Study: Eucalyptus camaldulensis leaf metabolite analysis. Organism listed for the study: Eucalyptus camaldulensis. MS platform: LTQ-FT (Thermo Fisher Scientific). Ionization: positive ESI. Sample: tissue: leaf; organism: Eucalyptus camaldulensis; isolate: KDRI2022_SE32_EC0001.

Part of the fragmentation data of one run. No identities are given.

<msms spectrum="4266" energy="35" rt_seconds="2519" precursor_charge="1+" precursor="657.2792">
<mz_array>275.113 346.172 363.238 407.130 613.347</mz_array>
<intensity_array>4 2 32 100 3</intensity_array>
</msms>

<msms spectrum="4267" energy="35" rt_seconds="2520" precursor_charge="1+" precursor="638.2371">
<mz_array>259.148 288.117 316.247 344.204 388.122 594.261</mz_array>
<intensity_array>2 9 3 55 100 2</intensity_array>
</msms>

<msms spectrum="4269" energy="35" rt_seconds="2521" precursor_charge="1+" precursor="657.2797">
<mz_array>275.125 363.247 407.108 613.367</mz_array>
<intensity_array>4 32 100 3</intensity_array>
</msms>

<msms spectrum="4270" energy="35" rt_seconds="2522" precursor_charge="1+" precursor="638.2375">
<mz_array>259.133 288.216 316.201 344.180 388.125 594.323</mz_array>
<intensity_array>2 8 3 53 100 2</intensity_array>
</msms>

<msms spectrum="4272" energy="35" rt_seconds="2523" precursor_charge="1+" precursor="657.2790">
<mz_array>275.146 346.197 363.227 407.121 613.275</mz_array>
<intensity_array>4 2 31 100 2</intensity_array>
</msms>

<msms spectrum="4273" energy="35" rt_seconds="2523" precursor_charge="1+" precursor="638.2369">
<mz_array>259.105 288.231 316.299 344.203 388.105 594.301</mz_array>
<intensity_array>2 8 3 52 100 3</intensity_array>
</msms>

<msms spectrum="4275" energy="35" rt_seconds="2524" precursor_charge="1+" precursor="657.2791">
<mz_array>275.141 346.252 363.217 407.098 613.230</mz_array>
<intensity_array>3 2 31 100 2</intensity_array>
</msms>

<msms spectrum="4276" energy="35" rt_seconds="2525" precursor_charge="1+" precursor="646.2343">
<mz_array>217.172 234.065 278.149 290.144 334.137 396.020 540.117 584.142</mz_array>
<intensity_array>3 20 9 100 55 32 90 42</intensity_array>
</msms>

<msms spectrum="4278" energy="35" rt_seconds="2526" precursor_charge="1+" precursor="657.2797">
<mz_array>275.150 363.208 407.118</mz_array>
<intensity_array>3 28 100</intensity_array>
</msms>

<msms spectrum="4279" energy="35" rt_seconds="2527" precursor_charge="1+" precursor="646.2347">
<mz_array>217.066 234.157 278.095 290.152 334.201 396.097 540.138 584.069</mz_array>
<intensity_array>3 20 8 100 61 35 86 43</intensity_array>
</msms>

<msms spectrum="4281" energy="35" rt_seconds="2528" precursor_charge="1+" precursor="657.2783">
<mz_array>275.219 346.208 363.293 407.141</mz_array>
<intensity_array>3 2 29 100</intensity_array>
</msms>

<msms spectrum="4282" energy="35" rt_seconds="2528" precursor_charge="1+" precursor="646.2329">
<mz_array>217.057 234.182 278.103 290.180 334.202 396.037 540.136 584.096</mz_array>
<intensity_array>3 20 9 100 57 33 81 43</intensity_array>
</msms>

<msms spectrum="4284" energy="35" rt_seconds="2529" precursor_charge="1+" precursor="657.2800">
<mz_array>275.144 363.251 407.112</mz_array>
<intensity_array>3 28 100</intensity_array>
</msms>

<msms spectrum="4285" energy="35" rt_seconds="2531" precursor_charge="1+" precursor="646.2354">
<mz_array>217.157 234.171 278.116 290.187 334.127 396.091 540.139 584.100</mz_array>
<intensity_array>2 20 9 100 63 34 81 42</intensity_array>
</msms>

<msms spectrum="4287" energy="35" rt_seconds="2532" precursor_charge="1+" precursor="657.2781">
<mz_array>275.126 363.227 407.127</mz_array>
<intensity_array>3 28 100</intensity_array>
</msms>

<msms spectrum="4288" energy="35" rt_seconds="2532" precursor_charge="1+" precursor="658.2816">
<mz_array>275.125 276.241 346.363 363.247 364.275 407.130 408.143 614.263</mz_array>
<intensity_array>4 2 2 22 30 64 100 13</intensity_array>
</msms>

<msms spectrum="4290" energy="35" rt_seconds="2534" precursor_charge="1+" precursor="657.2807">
<mz_array>275.115 363.230 407.142</mz_array>
<intensity_array>3 28 100</intensity_array>
</msms>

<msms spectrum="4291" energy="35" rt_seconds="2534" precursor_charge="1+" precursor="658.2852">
<mz_array>275.141 339.103 346.183 363.252 364.234 407.124 408.160 613.256 614.287</mz_array>
<intensity_array>3 2 2 37 20 100 58 9 7</intensity_array>
</msms>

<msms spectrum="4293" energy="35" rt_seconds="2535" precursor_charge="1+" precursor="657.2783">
<mz_array>275.157 363.246 407.112</mz_array>
<intensity_array>3 28 100</intensity_array>
</msms>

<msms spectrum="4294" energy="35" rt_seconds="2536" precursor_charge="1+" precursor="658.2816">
<mz_array>275.122 276.255 347.066 363.226 364.312 407.157 408.147 614.276</mz_array>
<intensity_array>4 2 2 22 33 60 100 10</intensity_array>
</msms>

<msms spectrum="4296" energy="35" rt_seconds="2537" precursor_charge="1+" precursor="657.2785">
<mz_array>275.209 363.281 407.134</mz_array>
<intensity_array>3 29 100</intensity_array>
</msms>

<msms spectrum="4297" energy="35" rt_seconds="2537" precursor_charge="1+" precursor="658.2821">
<mz_array>275.145 339.137 363.235 364.277 407.133 408.140 613.307 614.290</mz_array>
<intensity_array>4 2 35 7 100 15 9 4</intensity_array>
</msms>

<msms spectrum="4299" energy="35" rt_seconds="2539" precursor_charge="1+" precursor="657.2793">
<mz_array>275.229 363.217 407.107</mz_array>
<intensity_array>3 27 100</intensity_array>
</msms>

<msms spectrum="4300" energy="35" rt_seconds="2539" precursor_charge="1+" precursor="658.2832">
<mz_array>275.167 276.152 347.145 363.240 364.339 407.131 408.129 614.352</mz_array>
<intensity_array>3 3 2 24 31 61 100 13</intensity_array>
</msms>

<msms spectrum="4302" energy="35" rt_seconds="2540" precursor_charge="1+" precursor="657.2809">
<mz_array>275.117 363.260 407.137</mz_array>
<intensity_array>3 29 100</intensity_array>
</msms>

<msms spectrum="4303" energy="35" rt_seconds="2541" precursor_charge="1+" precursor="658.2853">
<mz_array>275.248 347.283 363.224 364.212 407.150 408.206 614.299</mz_array>
<intensity_array>3 2 25 30 59 100 16</intensity_array>
</msms>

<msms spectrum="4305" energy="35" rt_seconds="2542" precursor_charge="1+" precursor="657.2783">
<mz_array>275.120 346.188 363.255 407.147</mz_array>
<intensity_array>3 2 27 100</intensity_array>
</msms>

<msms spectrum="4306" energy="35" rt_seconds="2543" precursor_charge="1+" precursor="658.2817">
<mz_array>275.240 340.161 346.151 347.335 363.245 364.306 407.149 408.162 614.357 640.345</mz_array>
<intensity_array>2 2 2 2 31 36 69 100 15 2</intensity_array>
</msms>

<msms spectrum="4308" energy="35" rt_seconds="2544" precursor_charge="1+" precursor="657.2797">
<mz_array>275.110 346.212 363.203 407.135</mz_array>
<intensity_array>3 2 30 100</intensity_array>
</msms>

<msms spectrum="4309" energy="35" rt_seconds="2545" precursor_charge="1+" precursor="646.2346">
<mz_array>217.127 234.176 278.062 290.156 334.149 396.031 540.133 584.099</mz_array>
<intensity_array>3 18 6 100 36 29 78 30</intensity_array>
</msms>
